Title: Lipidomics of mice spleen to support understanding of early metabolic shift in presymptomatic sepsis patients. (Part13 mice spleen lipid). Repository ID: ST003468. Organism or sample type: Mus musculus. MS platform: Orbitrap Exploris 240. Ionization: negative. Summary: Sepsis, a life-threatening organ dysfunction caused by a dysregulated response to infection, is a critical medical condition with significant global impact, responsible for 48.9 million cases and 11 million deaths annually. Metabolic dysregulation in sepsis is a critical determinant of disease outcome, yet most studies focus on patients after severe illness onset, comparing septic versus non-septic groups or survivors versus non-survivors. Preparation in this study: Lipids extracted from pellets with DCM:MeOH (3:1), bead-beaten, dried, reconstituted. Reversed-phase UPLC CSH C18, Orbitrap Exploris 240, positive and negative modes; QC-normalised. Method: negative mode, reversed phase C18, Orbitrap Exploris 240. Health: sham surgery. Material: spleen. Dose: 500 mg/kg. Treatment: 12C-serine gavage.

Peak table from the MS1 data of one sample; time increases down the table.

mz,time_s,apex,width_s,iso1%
829.534,629,2.1e5,7,56
980.457,629,2.0e5,8,-
1056.245,629,1.4e5,10,-
948.508,629,1.3e5,12,-
1170.115,629,1.2e5,5,-
892.483,629,1.1e5,7,-
902.513,630,7.1e5,13,50
864.506,630,4.7e5,11,-
1174.150,630,3.9e5,11,114
851.512,630,3.2e5,10,-
850.500,630,3.1e5,10,-
203.074,630,2.6e5,11,-
970.500,630,2.6e5,7,57
1069.218,630,2.5e5,11,59
880.519,630,2.3e5,10,-
954.457,630,2.2e5,9,-
912.468,630,2.1e5,12,-
928.514,630,2.0e5,11,-
913.477,630,2.0e5,7,-
1162.428,630,1.9e5,10,-
201.071,630,1.8e5,10,-
1033.474,630,1.7e5,14,-
1115.061,630,1.6e5,8,-
821.154,630,1.5e5,9,-
1208.167,630,1.5e5,14,-
790.144,630,1.3e5,10,-
1048.444,630,1.3e5,12,-
791.143,630,1.2e5,9,-
964.484,631,8.7e5,13,54
241.056,631,6.7e5,9,-
203.087,631,6.5e5,11,-
1164.124,631,5.7e5,14,105
886.480,631,3.3e5,9,49
1027.391,631,2.0e5,4,-
1150.126,631,1.9e5,9,-
1081.173,631,1.9e5,9,-
1178.150,631,1.8e5,8,-
1071.145,631,1.7e5,13,80
918.486,631,1.7e5,13,67
951.144,631,1.6e5,5,-
